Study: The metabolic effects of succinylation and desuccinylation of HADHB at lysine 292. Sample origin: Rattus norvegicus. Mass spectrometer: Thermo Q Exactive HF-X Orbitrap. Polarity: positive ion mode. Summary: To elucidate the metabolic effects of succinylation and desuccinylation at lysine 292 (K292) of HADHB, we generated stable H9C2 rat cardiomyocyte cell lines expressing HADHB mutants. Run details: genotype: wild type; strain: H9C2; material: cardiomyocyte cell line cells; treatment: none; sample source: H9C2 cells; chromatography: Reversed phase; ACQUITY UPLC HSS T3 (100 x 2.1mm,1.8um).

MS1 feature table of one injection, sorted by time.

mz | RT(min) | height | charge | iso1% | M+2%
709.6408 | 4.16 | 1.4e6 | - | - | -
731.0570 | 4.16 | 1.4e6 | 3 | 95 | -
284.0571 | 4.16 | 1.0e6 | - | - | -
282.1525 | 4.17 | 5.5e6 | 1 | 25 | -
300.1626 | 4.17 | 4.4e6 | - | - | -
410.1416 | 4.17 | 3.8e6 | - | - | -
313.1616 | 4.17 | 3.5e6 | - | - | -
140.0685 | 4.17 | 2.3e6 | - | - | -
178.1028 | 4.17 | 2.0e6 | - | - | -
490.8497 | 4.17 | 1.8e6 | - | - | -
881.9389 | 4.17 | 1.8e6 | - | - | -
659.9812 | 4.17 | 1.6e6 | - | - | -
83.0656 | 4.17 | 1.4e6 | - | - | -
255.1584 | 4.17 | 1.3e6 | - | - | -
484.7912 | 4.17 | 1.1e6 | - | - | -
339.2370 | 4.17 | 1.1e6 | - | - | -
588.3095 | 4.17 | 9.9e5 | - | - | -
361.2189 | 4.18 | 1.5e6 | - | - | -
356.2633 | 4.18 | 1.4e6 | - | - | -
389.2121 | 4.18 | 1.2e6 | - | - | -
172.0395 | 4.19 | 2.7e6 | - | - | -
264.0469 | 4.19 | 2.5e6 | - | - | -
248.0761 | 4.19 | 1.4e6 | - | - | -
128.0756 | 4.19 | 9.8e5 | - | - | -
456.1276 | 4.21 | 9.6e6 | 1 | 25 | 11
488.1528 | 4.21 | 9.1e6 | 1 | 26 | -
107.0708 | 4.21 | 4.8e6 | - | - | -
186.1179 | 4.21 | 3.0e6 | - | - | -
318.1708 | 4.21 | 2.5e6 | - | - | -
714.7216 | 4.21 | 2.0e6 | - | - | -
562.7999 | 4.21 | 1.8e6 | - | - | -
146.0603 | 4.21 | 1.8e6 | - | - | -
110.0651 | 4.21 | 1.8e6 | - | - | -
173.0705 | 4.21 | 1.7e6 | - | - | -
562.5496 | 4.21 | 1.5e6 | - | - | -
266.0478 | 4.21 | 1.2e6 | - | - | -
262.2370 | 4.22 | 1.5e6 | - | - | -
166.0321 | 4.22 | 1.3e6 | - | - | -
241.2034 | 4.22 | 9.0e5 | - | - | -
180.1591 | 4.23 | 7.0e6 | - | - | -
